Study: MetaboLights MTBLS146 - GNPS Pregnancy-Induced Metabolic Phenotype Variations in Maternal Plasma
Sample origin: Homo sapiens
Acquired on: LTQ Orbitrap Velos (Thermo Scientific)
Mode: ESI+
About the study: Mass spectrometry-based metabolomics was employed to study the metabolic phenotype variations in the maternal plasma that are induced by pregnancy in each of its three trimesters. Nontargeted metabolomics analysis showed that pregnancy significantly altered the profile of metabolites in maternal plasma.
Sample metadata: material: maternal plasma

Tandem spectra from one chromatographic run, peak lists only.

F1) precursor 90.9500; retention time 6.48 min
#m/z;Relative intensity
59.0178;0.381
60.9762;0.141
72.0735;0.221
73.0967;1.000
74.0063;0.070

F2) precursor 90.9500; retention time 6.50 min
#m/z;Relative intensity
59.0850;0.343
63.0772;0.058
72.0756;0.297
73.0967;1.000
74.0204;0.069

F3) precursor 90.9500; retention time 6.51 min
#m/z;Relative intensity
58.0816;0.050
59.0008;0.305
61.0706;0.124
72.0869;0.242
72.9884;1.000
73.9974;0.055

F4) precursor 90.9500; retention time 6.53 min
#m/z;Relative intensity
63.0614;0.207
72.0864;1.000
74.0185;0.193
75.1062;0.089
79.1049;0.185

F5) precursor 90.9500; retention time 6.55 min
#m/z;Relative intensity
59.0618;0.293
73.0119;1.000
74.0588;0.076

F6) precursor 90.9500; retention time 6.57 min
#m/z;Relative intensity
55.0835;0.046
59.0382;0.528
63.0470;0.085
73.0192;1.000
74.0417;0.075
79.1003;0.048

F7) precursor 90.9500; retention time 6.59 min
#m/z;Relative intensity
59.0652;0.475
61.1438;0.153
62.1283;0.063
63.0613;0.042
72.1221;0.191
73.0280;1.000
81.7130;0.047

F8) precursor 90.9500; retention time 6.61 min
#m/z;Relative intensity
60.9578;0.110
73.0546;1.000

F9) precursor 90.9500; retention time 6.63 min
#m/z;Relative intensity
59.0849;0.292
61.0856;0.157
72.0249;0.198
73.0968;1.000

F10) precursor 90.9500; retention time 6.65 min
#m/z;Relative intensity
59.0012;0.273
73.0416;1.000
74.0387;0.046

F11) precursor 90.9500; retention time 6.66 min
#m/z;Relative intensity
59.0685;0.354
61.0538;0.075
63.0777;0.148
72.0761;0.293
73.0290;1.000
73.9930;0.042

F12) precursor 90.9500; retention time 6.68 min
#m/z;Relative intensity
58.0915;0.092
59.1082;0.344
61.0595;0.120
62.1764;0.097
72.1622;0.197
73.1479;1.000

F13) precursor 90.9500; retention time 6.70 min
#m/z;Relative intensity
58.9851;0.324
72.0368;0.218
73.0671;1.000

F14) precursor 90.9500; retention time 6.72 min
#m/z;Relative intensity
59.0776;0.316
61.0854;0.135
62.0841;0.092
72.0796;0.346
73.0178;1.000
73.9695;0.046
79.1061;0.065

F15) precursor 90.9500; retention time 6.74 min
#m/z;Relative intensity
59.0502;0.384
61.0533;0.238
62.0625;0.136
63.0078;0.058
72.0540;0.230
72.9942;1.000

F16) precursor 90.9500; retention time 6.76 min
#m/z;Relative intensity
55.0864;0.051
56.0610;0.061
58.9716;1.000
63.0836;0.157
74.0016;0.206
81.9555;0.138

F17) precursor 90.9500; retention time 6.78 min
#m/z;Relative intensity
59.0021;0.504
61.0625;0.255
73.0781;1.000
79.0385;0.041

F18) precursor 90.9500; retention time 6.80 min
#m/z;Relative intensity
59.0648;0.328
61.0875;0.170
73.0258;1.000

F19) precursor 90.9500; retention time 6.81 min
#m/z;Relative intensity
58.9517;0.428
61.0762;0.192
62.0457;0.139
72.0618;0.420
73.0035;1.000
73.9502;0.096
75.1023;0.043

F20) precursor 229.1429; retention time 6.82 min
#m/z;Relative intensity
111.0771;0.071
129.1029;0.359
141.1207;0.048
147.0797;0.402
193.1116;0.120
211.1328;1.000

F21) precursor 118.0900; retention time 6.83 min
#m/z;Relative intensity
72.1018;1.000
73.0239;0.057
74.9321;0.293
91.0650;0.060
100.0129;0.162
100.9877;0.174

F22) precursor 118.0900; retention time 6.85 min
#m/z;Relative intensity
58.0849;0.068
72.9868;0.158
74.9500;1.000
75.9982;0.044
91.0955;0.251
100.0861;0.622
100.9371;0.541

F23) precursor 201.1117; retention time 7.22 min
#m/z;Relative intensity
111.1120;0.286
129.1021;0.934
147.1080;0.069
169.0145;0.066
183.1139;1.000

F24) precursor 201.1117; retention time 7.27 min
#m/z;Relative intensity
101.0662;0.046
111.0668;0.301
129.0443;0.969
147.0438;0.070
156.9621;0.043
169.0157;0.078
183.0784;1.000

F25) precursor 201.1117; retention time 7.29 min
#m/z;Relative intensity
101.1204;0.040
111.1079;0.282
129.0713;0.971
147.0819;0.069
157.0092;0.046
169.0307;0.074
183.1017;1.000

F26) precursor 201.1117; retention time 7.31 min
#m/z;Relative intensity
111.0676;0.303
129.0814;0.970
147.0589;0.065
157.0703;0.044
169.0168;0.068
183.0901;1.000

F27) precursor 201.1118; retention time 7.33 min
#m/z;Relative intensity
101.1102;0.047
111.1056;0.290
129.0900;0.973
147.0634;0.060
157.0165;0.048
169.0762;0.080
183.1150;1.000

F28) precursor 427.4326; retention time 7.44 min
#m/z;Relative intensity
339.6642;0.957
357.4274;0.084
395.6875;1.000
413.3883;0.090

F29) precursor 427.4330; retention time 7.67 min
#m/z;Relative intensity
339.7196;1.000
395.4431;0.850
396.1257;0.353
413.4395;0.102

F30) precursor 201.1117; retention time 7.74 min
#m/z;Relative intensity
101.0975;0.040
111.0970;0.275
129.0706;0.936
147.0904;0.067
155.0402;0.048
157.0127;0.058
168.9939;0.102
183.1039;1.000

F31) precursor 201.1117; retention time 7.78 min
#m/z;Relative intensity
111.0785;0.302
129.0818;0.890
147.0566;0.070
155.0401;0.052
156.9881;0.052
169.0130;0.092
183.0939;1.000

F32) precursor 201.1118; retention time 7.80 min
#m/z;Relative intensity
111.0834;0.305
129.0577;0.924
147.0588;0.080
155.0122;0.054
157.0093;0.050
169.0284;0.095
183.0894;1.000

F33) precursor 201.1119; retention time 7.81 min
#m/z;Relative intensity
101.0559;0.042
111.0981;0.302
129.0867;0.927
147.0921;0.068
155.0149;0.046
156.9816;0.058
169.0144;0.098
183.0718;1.000

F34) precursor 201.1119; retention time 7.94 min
#m/z;Relative intensity
111.1366;0.302
129.1168;0.991
147.1199;0.072
155.0776;0.050
157.0315;0.058
169.1595;0.080
173.1288;0.041
183.1365;1.000

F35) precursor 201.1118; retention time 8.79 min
#m/z;Relative intensity
101.1209;0.044
111.0934;0.303
129.0737;0.929
147.0624;0.057
155.0412;0.066
156.9882;0.056
169.0721;0.068
173.0826;0.043
183.0968;1.000
186.1004;0.042

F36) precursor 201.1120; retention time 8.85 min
#m/z;Relative intensity
111.0692;0.270
129.1023;0.904
147.0786;0.075
155.0242;0.058
156.9691;0.067
169.0101;0.096
171.0924;0.042
173.1598;0.042
183.0947;1.000
186.1053;0.091

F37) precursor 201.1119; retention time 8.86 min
#m/z;Relative intensity
111.0909;0.276
129.0689;0.929
147.0090;0.080
155.0173;0.072
156.9808;0.073
169.0493;0.105
173.0818;0.042
183.0592;1.000
186.1185;0.103

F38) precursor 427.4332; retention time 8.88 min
#m/z;Relative intensity
339.7189;1.000
395.4603;0.858
396.1146;0.343
413.4292;0.078

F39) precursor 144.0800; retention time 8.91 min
#m/z;Relative intensity
83.0556;0.056
84.0638;0.447
84.9930;0.092
99.0412;0.186
100.0424;0.185
101.0439;0.355
102.1274;0.092
111.1001;0.092
112.1274;1.000
113.1039;0.119
115.1156;0.139
116.1573;0.484
117.1436;0.891
126.1093;0.293
127.1295;0.725

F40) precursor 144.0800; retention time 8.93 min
#m/z;Relative intensity
58.0460;0.047
84.1151;0.164
91.0344;0.047
98.1113;0.504
99.9937;0.122
100.9731;0.404
111.1081;0.076
112.0859;0.679
115.0245;0.072
116.1182;0.376
117.1250;1.000
126.1162;0.422
127.0700;0.731
